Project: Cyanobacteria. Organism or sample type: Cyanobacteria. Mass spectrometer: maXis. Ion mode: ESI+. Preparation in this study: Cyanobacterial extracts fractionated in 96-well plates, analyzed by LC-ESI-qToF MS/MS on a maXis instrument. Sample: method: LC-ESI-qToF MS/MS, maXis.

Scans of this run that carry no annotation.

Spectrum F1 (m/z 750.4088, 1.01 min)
	[693.351]=52
	[695.350]=26
	[709.382]=1000
	[710.386]=438
	[711.381]=510
	[712.384]=164
	[713.383]=37

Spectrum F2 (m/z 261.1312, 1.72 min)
	[102.094]=85
	[137.002]=77
	[162.974]=84
	[168.965]=114
	[171.950]=93
	[178.943]=137
	[180.946]=144
	[182.965]=84
	[184.957]=75
	[190.037]=78
	[193.128]=80
	[196.955]=148
	[212.922]=89
	[219.951]=78
	[234.947]=80
	[259.080]=77
	[259.121]=80
	[261.130]=1000

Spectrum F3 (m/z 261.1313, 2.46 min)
	[132.037]=104
	[132.926]=79
	[154.150]=77
	[160.132]=69
	[162.967]=92
	[178.920]=77
	[179.968]=90
	[181.085]=100
	[181.962]=87
	[183.030]=82
	[195.030]=87
	[196.188]=82
	[196.916]=74
	[201.122]=74
	[221.063]=71
	[229.993]=74
	[259.120]=105
	[261.130]=1000

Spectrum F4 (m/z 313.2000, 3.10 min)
	[141.074]=83
	[147.019]=85
	[147.826]=74
	[201.130]=82
	[214.927]=77
	[227.104]=94
	[229.082]=76
	[232.022]=88
	[255.151]=79
	[255.972]=77
	[267.043]=93
	[269.190]=79
	[293.024]=77
	[294.190]=74
	[297.126]=79
	[311.178]=80
	[311.214]=142
	[313.200]=1000

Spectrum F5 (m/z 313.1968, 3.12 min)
	[187.112]=43
	[193.075]=53
	[209.128]=62
	[216.055]=44
	[236.981]=48
	[237.168]=53
	[237.895]=55
	[239.158]=61
	[243.092]=45
	[248.220]=52
	[254.884]=53
	[270.917]=43
	[276.207]=44
	[283.089]=47
	[290.126]=45
	[311.158]=88
	[311.259]=47
	[313.198]=1000

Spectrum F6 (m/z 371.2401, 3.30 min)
	[164.011]=89
	[173.121]=86
	[193.116]=86
	[196.966]=82
	[216.119]=95
	[229.123]=88
	[232.924]=86
	[250.871]=93
	[253.152]=84
	[281.184]=82
	[308.202]=96
	[328.869]=107
	[329.190]=118
	[355.054]=107
	[369.212]=139
	[369.267]=91
	[369.299]=93
	[371.239]=1000

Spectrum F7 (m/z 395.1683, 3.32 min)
	[121.025]=47
	[149.022]=76
	[151.111]=47
	[151.140]=47
	[183.071]=46
	[199.069]=49
	[267.837]=58
	[282.236]=53
	[295.064]=56
	[295.229]=49
	[325.026]=50
	[341.398]=49
	[349.064]=54
	[374.245]=46
	[377.169]=58
	[377.234]=49
	[393.210]=79
	[395.168]=1000

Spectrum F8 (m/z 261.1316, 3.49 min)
	[134.960]=84
	[141.055]=77
	[147.101]=76
	[153.015]=77
	[178.945]=123
	[179.961]=134
	[180.970]=76
	[184.954]=76
	[185.117]=89
	[191.147]=94
	[206.938]=74
	[211.093]=101
	[219.070]=82
	[230.990]=96
	[241.946]=82
	[259.111]=77
	[259.277]=76
	[261.130]=1000

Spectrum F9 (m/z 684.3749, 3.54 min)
	[199.095]=72
	[226.950]=74
	[414.267]=75
	[505.056]=77
	[518.283]=96
	[537.224]=104
	[551.190]=79
	[552.815]=75
	[596.361]=80
	[599.320]=79
	[600.816]=80
	[612.976]=80
	[619.215]=98
	[638.907]=79
	[642.968]=75
	[669.251]=75
	[681.443]=80
	[684.372]=1000

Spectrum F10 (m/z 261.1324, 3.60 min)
	[101.015]=1000
	[116.970]=808
	[119.049]=885
	[143.939]=789
	[159.076]=827
	[162.980]=827
	[169.006]=885
	[174.904]=904
	[176.011]=789
	[182.080]=962
	[199.165]=750
	[201.059]=827
	[205.164]=789
	[220.935]=866
	[221.110]=1000
	[222.996]=885
	[259.111]=789
	[259.137]=962

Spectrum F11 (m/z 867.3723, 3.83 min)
	[275.143]=43
	[301.229]=69
	[437.198]=58
	[438.200]=56
	[453.166]=1000
	[454.170]=317
	[454.225]=43
	[454.399]=43
	[455.164]=112
	[456.157]=85
	[456.195]=50
	[507.842]=47
	[541.004]=52
	[661.683]=43
	[687.320]=50
	[803.831]=58
	[807.051]=47
	[826.217]=77

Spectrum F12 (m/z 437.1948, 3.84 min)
	[123.079]=17
	[130.999]=17
	[138.059]=18
	[147.043]=19
	[233.161]=19
	[235.094]=17
	[251.167]=25
	[282.899]=18
	[293.119]=18
	[301.122]=22
	[337.149]=22
	[365.917]=17
	[399.156]=18
	[400.191]=18
	[404.234]=19
	[418.169]=16
	[434.391]=17
	[437.193]=1000

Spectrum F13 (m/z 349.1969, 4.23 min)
	[118.079]=60
	[119.857]=61
	[193.061]=55
	[237.990]=82
	[239.146]=58
	[247.128]=73
	[255.196]=55
	[264.230]=55
	[288.916]=67
	[290.983]=55
	[293.167]=55
	[307.235]=76
	[313.663]=87
	[324.900]=55
	[329.140]=58
	[334.090]=57
	[347.198]=70
	[349.198]=1000

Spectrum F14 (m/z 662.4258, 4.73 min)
	[201.096]=79
	[235.211]=72
	[259.115]=70
	[288.919]=74
	[313.187]=63
	[317.226]=70
	[327.229]=72
	[381.215]=62
	[384.262]=70
	[398.262]=88
	[421.808]=83
	[481.293]=62
	[514.971]=85
	[526.699]=77
	[529.777]=74
	[587.220]=77
	[629.379]=90
	[662.420]=1000

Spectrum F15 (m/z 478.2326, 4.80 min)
	[135.078]=51
	[175.070]=63
	[199.142]=59
	[204.093]=54
	[244.083]=72
	[248.163]=55
	[250.176]=113
	[252.845]=54
	[281.107]=55
	[302.163]=60
	[350.877]=55
	[358.953]=67
	[374.341]=58
	[395.178]=74
	[399.924]=63
	[402.388]=51
	[413.652]=51
	[478.232]=1000

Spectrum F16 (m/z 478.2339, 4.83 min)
	[252.162]=43
	[253.922]=39
	[302.966]=45
	[327.185]=42
	[337.120]=41
	[340.138]=41
	[394.869]=48
	[414.782]=46
	[423.313]=40
	[425.272]=41
	[440.151]=40
	[440.180]=45
	[446.765]=39
	[475.300]=55
	[476.280]=54
	[476.343]=45
	[476.384]=39
	[478.231]=1000

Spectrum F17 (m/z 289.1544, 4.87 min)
	[137.093]=182
	[144.091]=134
	[145.001]=155
	[155.108]=158
	[158.084]=137
	[160.135]=158
	[161.136]=137
	[172.052]=197
	[195.170]=143
	[233.092]=331
	[234.092]=146
	[249.188]=173
	[264.049]=152
	[273.212]=251
	[287.071]=140
	[287.197]=137
	[287.313]=221
	[289.155]=1000

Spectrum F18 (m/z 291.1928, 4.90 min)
	[109.100]=40
	[135.110]=44
	[144.103]=43
	[153.094]=39
	[156.950]=39
	[160.132]=111
	[192.051]=42
	[207.953]=45
	[214.924]=39
	[223.035]=43
	[230.963]=46
	[248.051]=47
	[273.224]=76
	[275.205]=46
	[276.095]=40
	[276.200]=46
	[289.143]=133
	[291.193]=1000

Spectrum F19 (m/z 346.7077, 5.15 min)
	[157.097]=66
	[185.076]=88
	[196.134]=59
	[197.092]=77
	[202.099]=60
	[214.079]=62
	[219.122]=62
	[242.116]=71
	[245.126]=63
	[279.042]=51
	[285.166]=51
	[303.669]=63
	[304.829]=52
	[310.169]=70
	[324.692]=77
	[325.672]=70
	[344.248]=62
	[346.705]=1000

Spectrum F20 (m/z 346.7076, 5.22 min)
	[114.037]=26
	[120.057]=23
	[134.093]=48
	[159.084]=26
	[196.134]=28
	[205.097]=23
	[235.113]=23
	[242.119]=26
	[251.124]=40
	[264.121]=22
	[265.155]=22
	[294.168]=38
	[294.235]=24
	[303.172]=42
	[303.674]=24
	[312.673]=23
	[327.200]=24
	[346.706]=1000

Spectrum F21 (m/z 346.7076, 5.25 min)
	[105.032]=24
	[132.049]=20
	[166.068]=35
	[178.098]=22
	[196.132]=41
	[200.094]=21
	[205.061]=22
	[220.126]=21
	[227.125]=23
	[242.209]=21
	[251.123]=21
	[292.183]=22
	[303.670]=23
	[317.665]=28
	[335.140]=20
	[337.713]=20
	[345.190]=23
	[346.707]=1000

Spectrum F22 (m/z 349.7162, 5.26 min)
	[124.006]=76
	[145.030]=72
	[158.051]=76
	[172.081]=79
	[186.074]=82
	[194.091]=119
	[224.151]=89
	[234.140]=90
	[269.903]=73
	[282.186]=76
	[284.169]=77
	[319.170]=111
	[339.705]=80
	[346.703]=474
	[347.207]=1000
	[347.706]=208
	[348.213]=144
	[349.715]=80

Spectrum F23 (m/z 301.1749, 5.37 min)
	[122.100]=54
	[132.099]=46
	[145.080]=51
	[164.113]=49
	[189.905]=76
	[197.092]=56
	[213.087]=47
	[239.180]=57
	[244.292]=47
	[246.065]=57
	[249.090]=53
	[259.272]=53
	[261.166]=65
	[267.252]=68
	[281.248]=49
	[284.213]=48
	[299.113]=48
	[301.174]=1000

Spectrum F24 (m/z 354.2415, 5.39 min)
	[87.122]=16
	[178.976]=17
	[213.116]=22
	[279.105]=36
	[279.132]=35
	[279.192]=149
	[280.202]=25
	[281.139]=30
	[282.150]=18
	[295.161]=30
	[297.112]=19
	[311.128]=33
	[313.164]=25
	[314.142]=18
	[317.918]=19
	[329.138]=32
	[340.201]=17
	[354.242]=1000

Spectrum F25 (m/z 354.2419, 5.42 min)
	[190.160]=10
	[211.073]=9
	[278.183]=9
	[279.105]=16
	[279.194]=123
	[280.106]=20
	[295.156]=9
	[297.117]=10
	[305.149]=9
	[311.126]=14
	[312.142]=10
	[313.167]=12
	[316.163]=11
	[329.144]=19
	[330.137]=9
	[342.996]=10
	[346.944]=9
	[354.241]=1000

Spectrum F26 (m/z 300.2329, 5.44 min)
	[105.071]=170
	[115.116]=70
	[121.097]=82
	[123.098]=109
	[145.018]=76
	[153.170]=68
	[184.165]=143
	[211.101]=82
	[252.943]=76
	[257.246]=105
	[258.936]=82
	[266.247]=1000
	[267.252]=239
	[268.254]=141
	[283.178]=111
	[298.276]=103
	[298.321]=68
	[300.235]=306

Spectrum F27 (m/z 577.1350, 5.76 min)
	[148.997]=61
	[149.024]=182
	[150.036]=46
	[158.971]=61
	[185.114]=46
	[193.049]=167
	[194.045]=67
	[292.908]=49
	[322.187]=57
	[324.255]=59
	[385.088]=86
	[472.223]=49
	[494.109]=46
	[529.970]=52
	[535.164]=52
	[573.365]=62
	[573.637]=47
	[577.135]=1000

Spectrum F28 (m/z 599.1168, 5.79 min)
	[149.018]=121
	[150.026]=77
	[158.963]=77
	[191.067]=81
	[194.053]=75
	[232.123]=92
	[293.150]=85
	[329.237]=79
	[339.118]=75
	[533.255]=81
	[537.289]=89
	[577.131]=128
	[578.125]=87
	[579.143]=194
	[595.375]=77
	[596.220]=87
	[597.272]=158
	[599.113]=1000

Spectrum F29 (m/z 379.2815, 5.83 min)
	[167.996]=117
	[175.982]=82
	[177.088]=66
	[190.014]=142
	[308.049]=108
	[313.057]=65
	[316.023]=90
	[322.133]=66
	[322.998]=64
	[324.042]=187
	[325.039]=109
	[326.048]=68
	[338.077]=73
	[341.244]=68
	[352.045]=75
	[356.078]=82
	[377.165]=155
	[379.281]=1000

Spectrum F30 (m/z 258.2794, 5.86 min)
	[107.086]=52
	[123.127]=46
	[127.076]=53
	[143.996]=50
	[165.170]=47
	[167.089]=45
	[169.050]=59
	[214.921]=48
	[215.053]=45
	[219.214]=51
	[234.073]=67
	[236.944]=48
	[240.263]=55
	[245.145]=46
	[254.122]=54
	[256.261]=96
	[256.296]=129
	[258.279]=1000

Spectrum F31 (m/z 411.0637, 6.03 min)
	[117.074]=70
	[133.066]=70
	[140.053]=338
	[153.046]=346
	[181.040]=76
	[189.025]=175
	[191.020]=206
	[252.996]=1000
	[253.998]=291
	[254.992]=530
	[255.996]=170
	[256.990]=507
	[257.988]=91
	[372.165]=84
	[390.402]=72
	[409.065]=623
	[409.234]=117
	[411.063]=737

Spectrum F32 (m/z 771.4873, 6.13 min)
	[114.891]=66
	[180.826]=75
	[244.952]=69
	[293.208]=81
	[315.173]=60
	[361.201]=72
	[449.246]=60
	[469.317]=74
	[483.189]=60
	[495.301]=72
	[572.136]=63
	[613.868]=69
	[620.930]=66
	[693.769]=80
	[694.251]=65
	[714.396]=80
	[738.751]=66
	[771.486]=1000

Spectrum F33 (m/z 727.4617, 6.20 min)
	[226.873]=28
	[226.938]=23
	[254.112]=26
	[255.103]=24
	[291.234]=30
	[303.150]=24
	[339.246]=28
	[362.999]=22
	[420.725]=24
	[521.323]=21
	[577.724]=24
	[592.857]=23
	[606.822]=24
	[624.853]=21
	[646.333]=34
	[665.816]=22
	[687.883]=23
	[727.459]=1000

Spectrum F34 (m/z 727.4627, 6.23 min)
	[269.997]=37
	[338.975]=28
	[394.268]=31
	[463.274]=37
	[483.806]=31
	[545.922]=31
	[636.780]=37
	[636.820]=31
	[639.722]=38
	[640.296]=29
	[664.379]=30
	[680.964]=31
	[684.757]=32
	[713.661]=29
	[723.435]=33
	[723.508]=35
	[724.525]=45
	[727.461]=1000

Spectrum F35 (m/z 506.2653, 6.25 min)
	[95.084]=13
	[106.084]=11
	[107.086]=12
	[121.106]=13
	[155.100]=12
	[164.108]=24
	[165.110]=18
	[192.101]=53
	[193.103]=11
	[234.104]=11
	[250.065]=11
	[313.378]=11
	[423.826]=11
	[434.248]=15
	[448.303]=14
	[457.804]=13
	[475.725]=13
	[506.266]=1000

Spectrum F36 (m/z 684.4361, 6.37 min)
	[144.015]=260
	[165.050]=336
	[183.105]=274
	[214.117]=281
	[223.142]=315
	[262.177]=342
	[288.145]=294
	[289.170]=315
	[295.171]=240
	[341.196]=315
	[421.232]=253
	[442.309]=247
	[593.434]=267
	[601.266]=301
	[617.340]=288
	[636.751]=370
	[678.448]=281
	[684.435]=1000

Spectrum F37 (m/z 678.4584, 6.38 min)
	[133.086]=58
	[155.108]=49
	[175.033]=56
	[284.156]=110
	[314.859]=49
	[347.259]=61
	[365.141]=53
	[417.218]=52
	[427.262]=138
	[428.278]=49
	[432.213]=70
	[448.117]=58
	[544.840]=53
	[583.758]=55
	[619.354]=53
	[646.465]=52
	[675.294]=83
	[678.455]=1000

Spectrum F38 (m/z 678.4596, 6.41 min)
	[133.089]=65
	[247.187]=69
	[278.896]=73
	[279.119]=69
	[283.140]=72
	[326.056]=70
	[356.883]=70
	[387.267]=80
	[427.259]=88
	[436.273]=107
	[472.561]=65
	[549.738]=70
	[585.144]=69
	[606.915]=73
	[614.973]=73
	[644.261]=86
	[676.443]=75
	[678.456]=1000

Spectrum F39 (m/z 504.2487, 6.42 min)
	[153.089]=453
	[155.065]=344
	[158.958]=336
	[223.130]=391
	[230.198]=352
	[262.909]=375
	[359.172]=359
	[359.212]=586
	[416.210]=367
	[422.135]=391
	[422.994]=516
	[441.991]=531
	[445.231]=344
	[485.342]=445
	[486.339]=336
	[496.789]=430
	[502.537]=352
	[504.246]=1000

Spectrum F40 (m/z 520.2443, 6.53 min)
	[109.099]=64
	[192.086]=82
	[204.990]=73
	[207.135]=60
	[226.963]=73
	[267.147]=68
	[371.240]=76
	[374.190]=68
	[390.079]=68
	[430.232]=57
	[431.852]=65
	[433.214]=57
	[433.249]=68
	[459.000]=62
	[481.209]=59
	[503.045]=60
	[518.192]=78
	[520.240]=1000

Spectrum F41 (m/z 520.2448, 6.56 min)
	[271.334]=33
	[305.132]=36
	[327.197]=43
	[330.195]=40
	[336.821]=33
	[337.139]=37
	[344.893]=40
	[382.849]=31
	[388.218]=34
	[402.967]=33
	[443.285]=33
	[458.984]=37
	[465.093]=38
	[480.485]=45
	[481.175]=37
	[498.488]=67
	[518.229]=33
	[520.243]=1000

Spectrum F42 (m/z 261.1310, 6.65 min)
	[97.989]=57
	[126.102]=57
	[131.088]=56
	[155.103]=63
	[162.973]=92
	[199.089]=64
	[204.962]=63
	[217.118]=64
	[219.126]=70
	[220.933]=61
	[243.944]=49
	[258.277]=61
	[259.077]=70
	[259.115]=60
	[259.280]=140
	[261.130]=1000

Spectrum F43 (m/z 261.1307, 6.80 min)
	[128.950]=48
	[172.944]=69
	[183.065]=59
	[187.058]=58
	[191.089]=52
	[195.951]=58
	[207.127]=56
	[213.012]=59
	[219.052]=56
	[219.123]=60
	[220.155]=54
	[221.069]=60
	[259.083]=54
	[259.149]=50
	[259.227]=50
	[259.284]=250
	[261.130]=1000

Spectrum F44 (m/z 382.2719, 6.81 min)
	[95.085]=78
	[133.089]=52
	[256.912]=69
	[259.070]=62
	[263.933]=49
	[265.844]=55
	[279.189]=59
	[289.014]=59
	[296.338]=53
	[323.229]=69
	[359.225]=60
	[379.275]=69
	[382.271]=1000

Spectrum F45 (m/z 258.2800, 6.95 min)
	[104.074]=67
	[123.116]=55
	[141.093]=78
	[177.167]=72
	[180.059]=57
	[187.061]=58
	[194.080]=59
	[195.113]=64
	[195.174]=64
	[203.142]=62
	[205.096]=70
	[216.128]=75
	[218.943]=63
	[219.202]=74
	[230.960]=61
	[239.069]=55
	[241.052]=58
	[258.279]=1000

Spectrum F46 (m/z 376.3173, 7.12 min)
	[99.991]=72
	[149.007]=80
	[157.082]=74
	[202.128]=84
	[207.987]=86
	[250.118]=86
	[306.897]=82
	[308.884]=88
	[309.198]=92
	[313.163]=82
	[317.159]=82
	[335.187]=72
	[339.130]=74
	[341.046]=92
	[361.261]=78
	[374.199]=96
	[374.264]=88
	[376.320]=1000

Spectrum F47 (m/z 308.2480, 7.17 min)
	[121.056]=194
	[131.001]=190
	[164.111]=246
	[173.114]=194
	[183.070]=190
	[197.226]=190
	[202.864]=207
	[210.189]=159
	[225.108]=194
	[228.131]=185
	[242.918]=164
	[263.238]=159
	[269.922]=172
	[289.271]=194
	[290.291]=228
	[306.167]=211
	[308.247]=1000

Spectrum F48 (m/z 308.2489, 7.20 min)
	[131.003]=520
	[155.177]=610
	[183.059]=675
	[210.004]=636
	[219.093]=753
	[253.187]=532
	[267.173]=506
	[290.881]=559
	[306.158]=1000

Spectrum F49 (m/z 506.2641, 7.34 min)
	[133.082]=53
	[156.041]=50
	[165.117]=47
	[221.145]=59
	[227.203]=57
	[254.935]=50
	[280.297]=52
	[341.288]=49
	[353.428]=72
	[392.303]=51
	[394.162]=70
	[422.212]=46
	[437.228]=64
	[463.198]=48
	[463.819]=55
	[467.259]=47
	[483.732]=47
	[506.263]=1000

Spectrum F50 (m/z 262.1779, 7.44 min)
	[66.936]=91
	[186.909]=125
	[199.070]=83
	[202.938]=78
	[213.061]=91
	[242.095]=68
	[248.124]=78
	[258.926]=74
	[260.160]=91
	[260.231]=96
	[260.286]=74
	[262.178]=1000

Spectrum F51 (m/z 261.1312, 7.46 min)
	[49.043]=79
	[121.106]=70
	[134.110]=67
	[157.951]=54
	[158.116]=66
	[162.976]=62
	[163.037]=84
	[163.968]=70
	[219.775]=70
	[222.980]=56
	[231.144]=61
	[242.135]=84
	[243.118]=73
	[258.091]=70
	[258.284]=86
	[259.117]=65
	[259.278]=137
	[261.131]=1000

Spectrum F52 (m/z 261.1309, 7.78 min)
	[101.947]=45
	[126.011]=58
	[132.986]=52
	[144.891]=51
	[149.133]=59
	[174.200]=43
	[201.865]=65
	[217.887]=53
	[218.943]=48
	[220.894]=40
	[242.854]=55
	[252.001]=39
	[258.097]=48
	[258.260]=46
	[259.075]=84
	[259.111]=44
	[259.282]=196
	[261.130]=1000

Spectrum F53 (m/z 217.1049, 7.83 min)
	[109.029]=63
	[138.041]=55
	[139.158]=68
	[146.055]=77
	[156.116]=72
	[156.982]=60
	[178.782]=100
	[194.130]=75
	[199.053]=53
	[200.000]=66
	[215.092]=114
	[215.122]=65
	[217.102]=1000

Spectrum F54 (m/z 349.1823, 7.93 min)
	[110.033]=71
	[128.950]=67
	[129.992]=87
	[146.019]=71
	[151.096]=71
	[167.146]=86
	[177.128]=71
	[189.160]=64
	[239.017]=69
	[249.150]=84
	[287.116]=92
	[294.020]=66
	[307.836]=72
	[309.903]=79
	[331.248]=74
	[333.240]=67
	[335.299]=66
	[349.182]=1000

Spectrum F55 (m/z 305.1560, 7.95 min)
	[128.954]=98
	[163.042]=62
	[166.912]=90
	[169.102]=88
	[173.132]=67
	[198.228]=69
	[200.104]=95
	[225.880]=69
	[231.908]=69
	[234.235]=64
	[243.096]=85
	[260.870]=66
	[260.909]=64
	[286.189]=79
	[295.161]=76
	[303.100]=69
	[303.131]=109
	[305.157]=1000

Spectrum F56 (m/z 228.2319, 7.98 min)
	[61.077]=59
	[83.116]=60
	[98.096]=60
	[109.102]=64
	[128.144]=58
	[145.929]=187
	[160.112]=59
	[163.936]=57
	[177.096]=59
	[178.114]=81
	[183.162]=57
	[184.955]=126
	[185.949]=66
	[196.135]=76
	[198.130]=73
	[210.219]=90
	[211.105]=72
	[228.233]=1000

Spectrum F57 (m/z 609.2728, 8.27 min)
	[99.042]=77
	[167.102]=77
	[217.092]=84
	[265.964]=77
	[293.160]=69
	[327.939]=74
	[431.832]=69
	[485.233]=69
	[486.203]=72
	[502.219]=79
	[509.283]=69
	[521.224]=74
	[549.261]=98
	[549.939]=75
	[565.146]=82
	[574.157]=87
	[606.430]=75
	[609.269]=1000

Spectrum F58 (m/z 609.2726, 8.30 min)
	[181.131]=83
	[226.948]=271
	[251.123]=77
	[365.145]=85
	[421.232]=91
	[459.215]=83
	[461.234]=89
	[462.222]=79
	[475.195]=77
	[500.239]=77
	[503.245]=113
	[531.229]=187
	[550.262]=194
	[559.233]=161
	[560.247]=80
	[591.253]=125
	[606.700]=102
	[609.273]=1000

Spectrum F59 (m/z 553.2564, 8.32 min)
	[112.002]=42
	[151.150]=42
	[177.114]=51
	[220.941]=66
	[226.955]=53
	[253.209]=57
	[265.160]=43
	[391.185]=48
	[414.871]=48
	[417.332]=46
	[420.195]=49
	[457.782]=51
	[550.267]=69
	[551.136]=53
	[551.253]=49
	[551.352]=184
	[551.667]=44
	[553.255]=1000

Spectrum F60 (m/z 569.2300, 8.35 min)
	[107.084]=52
	[135.119]=49
	[177.114]=57
	[188.105]=65
	[226.950]=77
	[226.973]=53
	[288.925]=69
	[291.235]=67
	[362.925]=60
	[385.166]=52
	[430.896]=65
	[430.926]=54
	[453.085]=49
	[453.115]=52
	[566.358]=72
	[566.973]=52
	[567.273]=56
	[569.230]=1000
